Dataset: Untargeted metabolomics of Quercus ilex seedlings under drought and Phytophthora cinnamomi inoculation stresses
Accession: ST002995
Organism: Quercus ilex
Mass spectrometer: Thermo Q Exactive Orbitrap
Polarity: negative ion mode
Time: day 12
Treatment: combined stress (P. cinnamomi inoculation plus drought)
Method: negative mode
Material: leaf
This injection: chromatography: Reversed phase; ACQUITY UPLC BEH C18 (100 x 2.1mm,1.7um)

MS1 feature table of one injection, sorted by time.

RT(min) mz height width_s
4.97 467.2133 5.7e5 4
4.97 363.1297 5.5e5 3
4.98 377.1815 3.5e6 3
4.98 539.1768 2.6e6 7
4.98 527.1978 2.3e6 3
4.98 525.1608 1.4e6 4
4.98 351.1295 1.2e6 4
4.98 216.9283 9.4e5 56
4.98 444.1301 6.8e5 3
4.98 303.1349 6.1e5 3
4.98 372.1086 5.0e5 2
4.98 579.1703 4.8e5 4
4.99 451.2184 4.0e6 3
4.99 375.1658 2.0e6 4
4.99 563.2342 1.4e6 3
4.99 355.0546 1.4e6 3
4.99 385.0441 1.2e6 3
4.99 305.1604 9.9e5 3
4.99 673.2611 9.8e5 2
4.99 285.1337 8.1e5 5
4.99 519.2055 4.6e5 4
4.99 421.1373 4.4e5 3
5.01 197.0453 1.7e6 3
5.01 357.1188 1.1e6 3
5.01 523.1455 1.1e6 6
5.01 271.1187 6.9e5 3
5.01 561.1795 6.3e5 3
5.01 545.1643 6.1e5 3
5.01 199.0974 5.5e5 3
5.01 467.1197 4.7e5 5
5.01 273.0041 4.7e5 2
5.02 927.1111 2.6e6 3
5.02 531.0388 1.7e6 4
5.02 629.0781 1.1e6 3
5.02 297.0977 9.4e5 3
5.02 603.2291 5.7e5 4
5.02 557.2237 5.4e5 5
5.03 517.2649 2.9e6 3
5.03 391.1034 2.8e6 3
5.03 503.1226 2.5e6 5
5.03 407.1095 2.1e6 5
5.03 551.1976 1.8e6 3
5.03 497.1698 1.3e6 5
5.03 517.1377 1.2e6 5
5.03 305.1240 1.0e6 3
5.03 181.0506 8.6e5 4
5.03 505.0971 7.2e5 3
5.03 530.1086 6.6e5 4
5.03 269.1008 5.4e5 2
5.03 511.2390 5.1e5 3
5.03 107.8000 4.9e5 3
5.03 395.1557 4.7e5 4
5.03 699.2500 4.4e5 4
5.05 281.1394 3.2e6 3
5.05 481.1714 3.0e6 3
5.05 448.1821 2.7e6 4
5.05 495.1507 2.0e6 4
5.05 551.1512 1.6e6 4
5.05 485.1876 1.4e6 3
5.05 537.2183 1.4e6 4
5.05 471.1714 1.2e6 5
5.05 529.2136 1.0e6 4
5.05 537.1736 1.0e6 4
5.05 439.1458 9.6e5 3
5.05 569.1873 8.3e5 11
5.05 513.1606 5.8e5 5
5.06 287.1499 3.5e6 3
5.06 451.1243 3.4e6 3
5.06 407.0619 1.9e6 4
5.06 130.9440 1.4e6 20
5.06 615.2292 1.3e6 2
5.06 565.1167 6.9e5 3
5.06 279.1367 6.1e5 3
5.06 285.0978 5.0e5 4
5.08 119.0501 4.2e6 4
5.08 405.1301 4.0e6 4
5.08 539.1766 2.8e6 7
5.08 112.9816 2.2e6 25
5.08 523.1817 1.9e6 4
5.08 553.1925 1.8e6 4
5.08 175.0974 1.4e6 3
5.08 361.1403 1.1e6 3
5.08 507.1870 7.7e5 3
5.08 371.1342 6.4e5 3
5.08 434.1064 5.8e5 3
5.08 405.2127 5.2e5 4
5.09 539.0595 1.2e6 2
5.09 311.0383 1.2e6 3
5.09 197.0454 1.1e6 3
5.09 734.1229 1.1e6 3
5.09 305.0301 8.2e5 3
5.09 447.1506 6.1e5 7
5.09 459.1490 5.7e5 5
5.09 509.0700 5.6e5 5
5.09 423.1877 5.4e5 3
5.09 217.1080 5.4e5 3
5.09 439.0672 4.8e5 3
5.09 447.1869 4.7e5 6
5.09 403.1607 4.4e5 2
5.10 583.1852 3.5e6 3
5.10 435.2236 3.5e6 3
5.10 385.1138 2.5e6 4
5.10 555.0753 2.2e6 3
5.10 567.1689 2.1e6 6
5.10 525.1974 1.8e6 4
5.10 507.2078 1.4e6 3
5.10 571.2026 1.2e6 4
5.10 469.1926 1.2e6 4
5.10 505.1698 8.3e5 3
5.10 339.1294 7.7e5 4
5.10 577.1902 6.6e5 3
5.10 479.2133 5.3e5 4
5.10 697.1556 5.2e5 3
5.10 662.0544 5.0e5 5
5.12 427.1819 4.2e6 3
5.12 161.0243 2.0e6 4
5.12 687.2503 1.0e6 5
5.12 379.1144 8.7e5 2
5.12 593.2063 8.3e5 4
5.12 541.1331 7.7e5 5
5.12 439.1823 6.6e5 4
5.12 295.0821 6.3e5 5
5.13 439.0856 3.6e6 3
5.13 469.0752 2.6e6 3
5.13 465.1975 1.9e6 4
5.13 553.2136 1.4e6 3
5.13 429.0826 1.3e6 3
5.13 215.0925 8.8e5 4
5.13 511.1431 8.2e5 3
5.13 491.0574 7.6e5 3
5.13 485.0914 7.1e5 3
5.13 285.1343 6.7e5 4
5.13 415.1608 5.4e5 5
5.13 507.0730 5.2e5 3
5.13 521.1771 5.2e5 3
5.14 501.1971 3.5e6 4
5.14 448.1820 1.6e6 3
5.14 537.2187 1.3e6 6
5.14 517.1378 1.1e6 3
5.14 601.2134 1.1e6 4
5.14 551.1510 8.2e5 4
5.14 385.1861 7.3e5 3
5.14 497.1698 5.7e5 2
5.16 389.1449 2.9e6 3
5.16 451.2184 2.6e6 7
5.16 451.1033 1.1e6 2
5.16 457.1330 9.1e5 3
5.16 409.1503 6.0e5 3
5.16 112.4193 5.3e5 10
5.16 583.2036 4.8e5 3
5.16 519.2059 4.8e5 8
5.16 319.0933 4.6e5 5
5.17 485.1889 1.6e6 4
5.17 493.1350 1.6e6 6
5.17 293.1007 1.3e6 3
5.17 557.2235 1.3e6 3
5.17 553.1929 1.1e6 4
5.17 603.2294 1.1e6 2
5.17 339.1058 9.6e5 3
5.17 479.1194 7.7e5 3
5.17 323.0899 7.7e5 3
5.17 485.1276 7.1e5 2
5.17 607.1278 7.0e5 3
5.17 501.1034 5.0e5 4
5.17 444.1299 4.9e5 6
5.17 547.1068 4.5e5 3
5.19 627.2292 4.0e6 3
5.19 581.2232 2.0e6 3
5.19 171.0662 2.0e6 3
5.19 585.2186 1.7e6 3
5.19 127.0764 1.3e6 3
5.19 563.1957 1.0e6 4
5.19 631.2224 7.0e5 4
5.19 547.1795 6.0e5 4
5.19 453.1764 4.4e5 5
5.20 487.1011 4.2e6 3
5.20 227.0709 2.4e6 3
5.20 625.1407 1.9e6 4
5.20 425.1007 1.7e6 3
5.20 563.2337 1.4e6 3
5.20 453.1014 1.4e6 3
5.20 452.1195 7.2e5 3
5.20 381.1401 6.7e5 3
5.20 507.0596 6.5e5 3
5.20 427.0974 5.6e5 3
5.20 517.2282 5.3e5 3
5.20 521.0735 5.0e5 3
5.20 423.1888 4.5e5 3
5.21 465.1036 1.3e6 4
5.21 537.1974 1.1e6 4
5.21 575.1312 8.6e5 3
5.21 449.1088 8.3e5 3
5.21 439.1819 6.8e5 3
5.21 481.0988 5.3e5 3
5.23 435.2236 4.2e6 4
5.23 401.1814 2.0e6 3
5.23 441.0826 1.9e6 3
5.23 477.0677 1.7e6 3
5.23 337.0929 1.3e6 4
5.23 182.0821 9.6e5 3
5.23 417.1402 8.4e5 7
5.23 469.1691 8.4e5 3
5.23 217.1080 4.4e5 3
5.24 461.1665 3.8e6 5
5.24 611.1228 2.5e6 3
5.24 451.1245 2.0e6 4
5.24 565.1173 1.8e6 3
5.24 317.1029 1.3e6 3
5.24 463.1472 1.1e6 3
5.24 555.2079 9.1e5 6
5.24 195.0662 7.9e5 4
5.24 145.9307 5.8e5 116
5.24 215.0925 5.8e5 3
5.24 555.0741 5.5e5 3
5.24 267.0850 5.3e5 3
5.24 507.1707 4.9e5 5
5.24 529.1538 4.7e5 4
5.25 301.0354 9.7e5 4
5.25 371.0383 6.8e5 3
5.25 535.2029 6.7e5 4
5.25 113.5555 5.8e5 7
5.25 401.0277 5.6e5 3
5.25 525.1608 5.5e5 5
5.27 377.1815 2.6e6 3
5.27 391.1034 1.4e6 6
5.27 307.1034 1.3e6 3
5.27 403.1609 1.1e6 4
5.27 329.0665 8.7e5 3
5.27 443.0596 8.2e5 3
5.27 597.2190 6.5e5 3
5.27 233.0430 6.4e5 3
5.28 357.0614 4.0e6 4
5.28 471.0545 2.2e6 4
5.28 479.2135 2.2e6 3
5.28 409.1351 2.1e6 3
5.28 413.1452 1.7e6 7
5.28 403.0669 1.4e6 4
5.28 459.1492 1.2e6 7
5.28 549.1721 1.1e6 3
5.28 477.1978 1.1e6 4
5.28 371.1344 8.9e5 3
5.28 355.0457 7.9e5 3
5.28 305.1142 5.8e5 2
5.28 399.1294 5.5e5 3
5.28 501.1017 5.4e5 4
5.28 271.1551 5.2e5 3
5.28 425.0491 4.7e5 3
5.28 455.0385 4.4e5 3
5.28 421.1723 4.4e5 6
5.30 441.1613 3.2e6 3
5.30 259.1662 2.0e6 3
5.30 505.0966 1.4e6 4
5.30 361.1404 1.4e6 4
5.30 231.0273 1.1e6 3
5.30 119.0501 1.1e6 3
5.30 603.1745 7.9e5 3
5.30 521.2229 7.9e5 2
5.30 539.2133 6.3e5 3
5.30 511.1822 5.9e5 4
5.30 329.1240 5.8e5 3
5.30 617.1132 5.3e5 2
5.30 479.1191 4.9e5 7
5.30 512.2427 4.4e5 10
5.31 186.1135 2.3e6 4
5.31 203.1289 1.5e6 3
5.31 495.1509 9.4e5 5
5.31 497.1456 8.6e5 4
5.31 447.1510 6.7e5 3
5.32 201.1132 4.3e6 4
5.32 427.1819 3.8e6 4
5.32 393.1556 2.5e6 5
5.32 305.1604 1.7e6 3
5.32 449.1089 1.7e6 4
5.32 273.0980 1.5e6 7
5.32 495.1696 1.0e6 4
5.32 579.1924 9.9e5 7
5.32 415.1245 8.3e5 3
5.32 327.1084 7.8e5 3
5.32 465.1765 7.5e5 3
5.32 687.2501 7.2e5 2
5.32 371.0747 6.7e5 7
5.32 373.1496 6.6e5 4
5.32 381.1762 6.4e5 5
5.32 585.2187 6.4e5 7
5.32 601.2130 4.8e5 6
5.32 213.0768 4.8e5 5
5.32 723.1712 4.5e5 3
5.34 481.1349 1.8e6 5
5.34 539.2340 1.0e6 4
5.34 309.0746 9.8e5 5
5.34 115.0035 6.6e5 8
5.34 363.1659 5.3e5 7
5.35 357.0703 3.1e6 3
5.35 591.1328 3.0e6 4
5.35 605.1855 1.9e6 3
5.35 589.1688 1.6e6 3
5.35 203.0826 1.4e6 3
5.35 491.1924 1.3e6 3
5.35 311.0646 1.1e6 3
5.35 547.1568 1.0e6 3
5.35 409.0417 1.0e6 3
5.35 559.1796 8.5e5 5
5.35 547.0705 7.3e5 4
5.35 113.5565 6.8e5 11
5.35 112.4186 6.6e5 12
5.35 379.0521 6.5e5 3
5.35 134.8946 6.0e5 6
5.35 577.0599 5.6e5 4
5.35 593.0761 5.5e5 3
5.35 527.1690 5.4e5 3
5.35 513.1972 5.1e5 3
5.35 423.1425 4.8e5 4
5.35 455.1534 4.7e5 3
5.35 485.1433 4.3e5 3
5.36 501.1959 2.3e6 3
5.36 511.2398 1.7e6 8
5.36 501.1592 1.7e6 3
5.36 511.1450 1.3e6 3
5.36 407.1345 1.2e6 3
5.36 305.0876 1.2e6 3
5.36 138.0195 8.0e5 4
5.36 193.0504 6.9e5 4
5.36 577.1472 4.6e5 3
5.38 567.2080 2.7e6 3
5.38 855.2541 1.9e6 2
5.38 839.2379 1.4e6 2
5.38 363.1297 1.1e6 3
5.38 204.0665 7.4e5 3
5.38 469.1690 7.4e5 2
5.38 315.0721 7.4e5 3
5.38 547.1060 6.1e5 3
5.39 401.1815 3.2e6 3
5.39 507.2078 2.8e6 4
5.39 553.1748 2.1e6 5
5.39 537.1591 1.6e6 4
5.39 497.2029 7.3e5 4
5.39 211.0610 7.1e5 3
5.39 448.1823 6.7e5 4
5.39 475.1589 6.1e5 4
5.39 449.2026 5.5e5 7
5.39 575.1953 5.5e5 5
5.39 641.2087 4.8e5 3
5.40 259.1105 3.8e6 3
5.40 130.9440 3.7e6 41
5.40 321.1106 2.8e6 3
5.40 483.1633 2.6e6 4
5.40 78.9590 2.4e6 17
5.40 117.9286 2.0e6 24
5.40 421.1627 1.9e6 4
5.40 414.0617 1.3e6 3
5.40 413.1452 1.3e6 5
5.40 529.1535 1.0e6 3
5.40 165.0556 9.2e5 5
5.40 513.1376 6.3e5 3
5.40 463.2550 5.9e5 6
5.40 495.2083 5.8e5 5
5.40 415.1607 5.7e5 5
5.40 309.1190 5.0e5 3
5.40 126.9049 4.9e5 65
5.40 627.2286 4.7e5 6
5.42 641.1356 1.8e6 3
5.42 483.1872 1.5e6 2
5.42 235.0222 1.5e6 3
5.42 449.1086 1.0e6 3
5.42 123.0450 8.2e5 4
5.42 331.1395 5.9e5 2
5.42 433.1718 5.0e5 5
5.43 435.1658 8.1e5 4
5.43 359.1346 6.8e5 4
5.43 555.2079 5.6e5 6
5.43 539.1773 5.3e5 3
5.44 427.1818 3.4e6 4
5.44 287.0536 2.6e6 3
5.44 129.0556 2.5e6 4
5.44 309.0355 2.2e6 3
5.44 401.1433 1.7e6 2
5.44 325.0514 1.5e6 3
5.44 493.1928 1.3e6 5
5.44 319.0345 6.8e5 3
5.44 381.1762 6.6e5 5
5.44 261.1341 6.5e5 5
5.44 605.1272 4.4e5 2
5.46 621.1433 3.0e6 3
5.46 377.1239 2.8e6 5
5.46 505.1928 2.6e6 4
5.46 373.0537 2.1e6 3
5.46 227.1288 2.1e6 4
5.46 467.1668 2.0e6 2
5.46 453.1014 1.5e6 3
5.46 483.0910 1.0e6 3
5.46 495.1694 8.6e5 3
5.46 434.1173 8.2e5 3
5.46 675.2074 7.7e5 3
5.46 539.2130 7.4e5 3
5.46 513.1604 6.4e5 4
5.46 427.1372 5.8e5 3
5.46 663.1833 5.2e5 3
5.47 421.1139 2.7e6 4
5.47 305.1142 2.0e6 3
5.47 467.1190 6.3e5 7
